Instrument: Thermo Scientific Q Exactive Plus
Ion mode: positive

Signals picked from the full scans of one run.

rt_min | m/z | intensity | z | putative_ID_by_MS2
13.03 | 586.4148 | 5.6e6 | 1 |
13.03 | 419.3510 | 3.9e6 | 1 | C27H47O3+
13.08 | 478.2918 | 1.1e7 | 1 |
13.09 | 520.3384 | 2.4e7 | 1 |
13.09 | 98.5118 | 2.0e7 | 1 |
13.12 | 400.3413 | 9.6e6 | 1 | C23H46NO4+
13.13 | 98.5118 | 2.2e7 | 1 |
13.15 | 354.2845 | 4.7e6 | 1 | C17H40NO6+
13.17 | 200.2006 | 1.3e7 | 1 |
13.17 | 512.3419 | 3.8e6 | 1 |
13.18 | 98.5120 | 2.0e7 | - |
13.20 | 297.2324 | 5.5e6 | 1 | N-(1-Methylheptyl)-N'-phenyl-1,4-benzenediamine, C20H28N2 [M+H]+
13.21 | 426.3572 | 4.7e6 | 1 | C25H48NO4+
13.25 | 331.2838 | 5.9e6 | 1 |
13.25 | 672.4152 | 4.5e6 | 1 |
13.26 | 457.3668 | 4.5e6 | 1 |
13.30 | 454.2921 | 2.2e7 | 1 |
13.32 | 644.4568 | 4.8e6 | 1 |
13.33 | 496.3389 | 6.6e7 | 1 |
13.33 | 518.3207 | 5.7e6 | 1 | LPC 16:0, C24H50NO7P [M+Na]+
13.36 | 638.1855 | 4.3e6 | 1 |
13.36 | 424.3261 | 4.0e6 | 1 | C21H46NO7+
13.41 | 98.5118 | 1.2e7 | - |
13.45 | 594.1593 | 6.9e6 | 1 |
13.47 | 322.2584 | 4.4e6 | 1 | C16H36NO5+
13.50 | 258.2424 | 1.1e7 | 1 | C15H32NO2+
13.50 | 366.2846 | 8.2e6 | 1 | C18H40NO6+
13.50 | 704.5141 | 5.9e6 | 1 |
13.51 | 660.4880 | 1.4e7 | 1 |
13.51 | 522.3543 | 7.8e6 | 1 | LPC 18:1, C26H52NO7P [M+H]+
13.51 | 410.3106 | 6.5e6 | 1 |
13.51 | 454.3367 | 4.5e6 | 1 |
13.54 | 616.4618 | 2.3e7 | 1 | C30H66NO11+
13.55 | 572.4354 | 4.8e7 | 1 |
13.57 | 528.4089 | 9.2e7 | 1 |
13.57 | 511.3826 | 5.1e6 | 1 | C26H55O9+
13.57 | 533.3643 | 4.4e6 | 1 |
13.58 | 484.3828 | 1.4e8 | 1 |
13.58 | 467.3565 | 7.9e6 | 1 | C24H51O8+
13.58 | 489.3382 | 7.0e6 | 1 |
13.58 | 351.2497 | 4.3e6 | 1 |
13.59 | 440.3570 | 2.6e8 | 1 |
13.59 | 308.2788 | 3.3e7 | 1 | C16H38NO4+
13.59 | 445.3123 | 1.8e7 | 1 |
13.59 | 423.3305 | 1.7e7 | 1 |
13.59 | 291.2523 | 1.7e7 | 1 |
13.59 | 313.2341 | 9.6e6 | 1 |
13.59 | 702.4978 | 5.5e6 | 1 |
13.59 | 456.3335 | 4.4e6 | 2 |
13.59 | 151.0961 | 3.9e6 | - |
13.61 | 396.3309 | 2.4e8 | 1 |
13.61 | 352.3049 | 1.1e8 | 1 |
13.61 | 335.2783 | 3.9e7 | 1 |
13.61 | 401.2863 | 3.2e7 | 1 |
13.61 | 379.3044 | 2.7e7 | 1 |
13.61 | 357.2603 | 1.4e7 | 1 |
13.61 | 322.2734 | 1.2e7 | 1 |
13.61 | 98.5118 | 9.1e6 | - |
13.62 | 434.3209 | 6.4e6 | 2 |
13.65 | 356.2791 | 1.4e7 | 1 |
13.65 | 400.3052 | 1.1e7 | 1 |
13.65 | 444.3312 | 5.2e6 | 1 |
13.65 | 361.2344 | 4.9e6 | 1 |
13.67 | 762.5558 | 6.1e6 | 1 |
13.70 | 718.5296 | 1.1e7 | 1 | C35H76NO13+
13.71 | 114.0911 | 3.8e6 | - |
13.72 | 674.5037 | 2.5e7 | 1 |
13.75 | 630.4776 | 4.9e7 | 1 |
13.78 | 586.4512 | 9.8e7 | 1 |
13.78 | 591.4065 | 4.7e6 | 1 |
13.78 | 569.4249 | 4.0e6 | 1 |
13.80 | 542.4248 | 2.0e8 | 1 |
13.80 | 547.3802 | 1.0e7 | 1 |
13.80 | 525.3984 | 9.3e6 | 1 | C27H57O9+
13.80 | 110.0198 | 8.4e6 | - |
13.80 | 786.2007 | 3.9e6 | 1 |
13.82 | 434.3212 | 3.8e6 | 2 |
13.83 | 498.3989 | 3.1e8 | 1 |
13.83 | 503.3542 | 1.6e7 | 1 |
13.83 | 481.3725 | 1.5e7 | 1 | C25H53O8+
13.83 | 380.2999 | 6.0e6 | 1 |
13.86 | 454.3727 | 3.1e8 | 1 |
13.86 | 459.3280 | 2.4e7 | 1 |
13.86 | 437.3463 | 2.1e7 | 1 | C23H49O7+
13.86 | 424.3258 | 4.4e6 | 1 |
13.86 | 762.5548 | 4.3e6 | 1 |
13.86 | 468.3520 | 4.0e6 | 1 | C23H50NO8+
13.87 | 718.5293 | 1.0e7 | 1 |
13.87 | 584.4354 | 6.6e6 | 1 | C29H62NO10+
13.88 | 410.3467 | 2.1e8 | 1 |
13.88 | 415.3020 | 2.9e7 | 1 |
13.88 | 393.3201 | 2.3e7 | 1 |
13.90 | 366.3208 | 8.1e7 | 1 |
13.90 | 349.2943 | 2.5e7 | 1 |
13.90 | 674.5034 | 2.1e7 | 1 |
13.90 | 540.4092 | 1.3e7 | 1 |
13.90 | 371.2762 | 1.1e7 | 1 |
13.92 | 630.4773 | 3.1e7 | 1 |
13.92 | 322.2947 | 2.1e7 | 1 | C17H40NO4+
13.92 | 496.3832 | 2.0e7 | 1 |
13.92 | 305.2682 | 1.3e7 | 1 | C17H37O4+
13.92 | 327.2500 | 6.2e6 | 1 |
13.93 | 586.4512 | 6.3e7 | 1 |
13.93 | 283.2627 | 7.3e6 | 1 |
13.95 | 485.3550 | 4.5e6 | 2 |
13.96 | 542.4249 | 1.0e8 | 1 |
13.96 | 452.3573 | 2.7e7 | 1 |
13.96 | 547.3801 | 5.8e6 | 1 |
13.96 | 144.9819 | 3.8e6 | - |
13.97 | 498.3989 | 1.9e8 | 1 |
13.97 | 503.3542 | 9.6e6 | 1 |
13.97 | 463.3418 | 8.1e6 | 2 |
13.97 | 481.3726 | 6.2e6 | 1 |
13.99 | 454.3728 | 2.5e8 | 1 | C23H52NO7+
13.99 | 459.3281 | 2.8e7 | 1 |
13.99 | 408.3312 | 2.5e7 | 1 |
13.99 | 349.2942 | 2.4e7 | 1 |
13.99 | 437.3464 | 1.3e7 | 1 |
13.99 | 688.5191 | 5.1e6 | 1 |
14.00 | 410.3467 | 1.8e8 | 1 | C21H48NO6+
14.00 | 366.3207 | 7.1e7 | 1 |
14.00 | 415.3020 | 2.8e7 | 1 |
14.00 | 393.3202 | 1.8e7 | 1 |
14.00 | 322.2946 | 1.3e7 | 1 |
14.00 | 371.2761 | 1.0e7 | 1 |
14.00 | 305.2681 | 9.3e6 | 1 |
14.00 | 441.3288 | 8.7e6 | 2 |
14.00 | 327.2500 | 6.0e6 | 1 |
14.01 | 512.3781 | 3.9e6 | 1 |
14.03 | 324.2892 | 9.8e7 | 1 | C20H38NO2+
14.03 | 364.3052 | 7.7e6 | 1 | C19H42NO5+
14.03 | 820.5974 | 6.4e6 | 1 |
14.03 | 482.3230 | 4.4e6 | 1 |
14.03 | 346.2712 | 4.3e6 | 1 | C20H37NNaO2+
14.04 | 644.4929 | 8.2e6 | 1 |
14.04 | 468.3523 | 5.9e6 | 1 |
14.04 | 98.5118 | 5.0e6 | - |
14.05 | 776.5712 | 9.1e6 | 1 |
14.05 | 110.0198 | 6.6e6 | - |
14.08 | 424.3260 | 6.8e6 | 1 |
14.08 | 601.4703 | 4.4e6 | 1 |
14.09 | 732.5451 | 1.6e7 | 1 |
14.12 | 688.5190 | 3.9e7 | 1 |
14.12 | 556.4409 | 2.8e7 | 1 |
14.12 | 524.3699 | 7.9e6 | 1 |
14.14 | 644.4929 | 8.0e7 | 1 |
14.14 | 649.4483 | 4.2e6 | 1 |
14.16 | 455.3511 | 8.2e6 | 1 |
14.16 | 110.0198 | 6.7e6 | - |
14.16 | 500.3207 | 3.8e6 | 1 |
14.17 | 600.4668 | 1.3e8 | 1 |
14.17 | 605.4221 | 7.2e6 | 1 |
14.21 | 556.4408 | 1.9e8 | 1 | C28H62NO9+
14.21 | 561.3961 | 9.9e6 | 1 |
14.21 | 539.4142 | 4.2e6 | 1 |
14.22 | 642.4772 | 5.5e6 | 1 |
14.22 | 462.3522 | 4.8e6 | 2 |
14.24 | 512.4145 | 3.1e8 | 1 |
14.24 | 517.3698 | 1.5e7 | 1 |
14.24 | 495.3882 | 7.3e6 | 1 |
14.25 | 598.4509 | 1.0e7 | 1 |
14.25 | 538.5181 | 5.5e6 | 1 | Cer 34:1;O2, C34H67NO3 [M+H]+
14.25 | 732.5449 | 4.7e6 | 1 |
14.26 | 468.3883 | 3.2e8 | 1 |
14.26 | 473.3435 | 3.5e7 | 1 |
14.26 | 451.3619 | 1.2e7 | 1 |
14.26 | 496.4193 | 3.8e6 | 1 |
14.28 | 688.5187 | 9.3e6 | 1 |
14.29 | 424.3623 | 1.9e8 | 1 |
14.29 | 441.3717 | 3.1e7 | 1 | C30H49O2+
14.29 | 429.3177 | 2.7e7 | 1 |
14.29 | 644.4928 | 2.1e7 | 1 |
14.29 | 554.4250 | 1.6e7 | 1 |
14.29 | 407.3359 | 1.4e7 | 1 |
14.29 | 423.3614 | 5.9e6 | - |
14.29 | 452.3935 | 3.8e6 | 1 |
14.31 | 380.3364 | 4.3e7 | 1 |
14.31 | 600.4667 | 2.4e7 | 1 |
14.31 | 510.3989 | 2.0e7 | 1 |
14.31 | 363.3099 | 1.1e7 | 1 | C20H43O5+
14.31 | 385.2917 | 6.7e6 | 1 |
14.33 | 556.4409 | 4.1e7 | 1 | C28H62NO9+
14.34 | 110.0198 | 4.2e6 | - |
14.35 | 512.4146 | 6.4e7 | 1 |
14.35 | 466.3731 | 2.4e7 | 1 |
14.35 | 517.3700 | 5.5e6 | 1 | C26H54NaO8+
14.35 | 470.3497 | 4.4e6 | 2 |
14.37 | 468.3887 | 9.5e7 | 1 |
14.37 | 473.3440 | 1.0e7 | 1 | C24H50NaO7+
14.37 | 336.3103 | 8.5e6 | 1 | C18H42NO4+
14.37 | 300.2893 | 7.8e6 | 1 | Palmitoylethanolamide, C18H37NO2 [M+H]+
14.37 | 319.2839 | 7.3e6 | 1 | C18H39O4+
14.39 | 422.3471 | 1.6e7 | 1 |
14.39 | 448.3369 | 5.5e6 | 2 |
14.41 | 702.5351 | 4.1e6 | 1 |
14.42 | 482.3681 | 5.0e6 | 1 | C24H52NO8+
14.46 | 438.3421 | 4.6e6 | 1 |
14.47 | 746.5612 | 6.8e6 | 1 |
14.47 | 398.2322 | 4.2e6 | 1 |
14.50 | 702.5350 | 1.0e7 | 1 |
14.54 | 658.5087 | 2.1e7 | 1 |
14.54 | 326.3050 | 1.0e7 | 1 |
14.57 | 614.4826 | 3.8e7 | 1 |
14.58 | 491.3732 | 6.9e6 | 2 |
14.58 | 548.2995 | 4.7e6 | 1 |
14.59 | 570.4567 | 5.8e7 | 1 |
14.63 | 526.4302 | 6.5e7 | 1 |
14.63 | 531.3855 | 6.2e6 | 1 |
14.66 | 482.4043 | 7.5e7 | 1 |
14.66 | 487.3595 | 1.0e7 | 1 |
14.66 | 568.4410 | 4.3e6 | 1 |
14.67 | 658.5088 | 3.8e6 | 1 | C33H72NO11+
14.69 | 524.4147 | 5.7e6 | 1 |
14.69 | 614.4828 | 5.4e6 | 1 |
14.70 | 438.3783 | 4.4e7 | 1 |
14.70 | 443.3336 | 9.9e6 | 1 |
14.71 | 480.3889 | 5.2e6 | 1 | C25H54NO7+
14.74 | 394.3523 | 6.3e6 | 1 |
14.92 | 672.5249 | 4.4e6 | 1 |
14.94 | 520.3942 | 5.3e6 | 1 |
14.94 | 628.4987 | 5.7e6 | 1 |
14.94 | 336.2895 | 4.9e6 | 1 | C21H38NO2+
14.99 | 584.4723 | 9.1e6 | 1 |
15.00 | 505.3706 | 3.8e6 | 2 |
15.03 | 540.4460 | 1.7e7 | 1 |
15.05 | 496.4202 | 1.1e7 | 1 |
18.07 | 226.9513 | 1.4e7 | - |
18.07 | 118.0860 | 9.8e6 | - |
18.07 | 90.9764 | 6.2e6 | - |
18.07 | 144.9820 | 5.8e6 | 1 |
18.08 | 184.9852 | 4.9e6 | 1 |
18.09 | 98.5118 | 2.9e7 | - |
18.09 | 111.0199 | 2.7e7 | - |
18.09 | 99.5119 | 1.2e7 | - |
18.09 | 139.9875 | 1.1e7 | 1 |
18.09 | 112.0176 | 1.0e7 | - |
18.09 | 182.9848 | 7.9e6 | - |
18.09 | 98.0134 | 4.4e6 | - |
18.11 | 110.0197 | 2.8e7 | - |
18.11 | 154.9899 | 9.9e6 | 1 |
18.11 | 89.5064 | 4.5e6 | - |
18.11 | 100.5097 | 4.2e6 | - |
18.12 | 98.5117 | 2.4e7 | - |
18.15 | 113.9634 | 1.0e7 | 1 |
18.31 | 98.5117 | 9.3e6 | - |
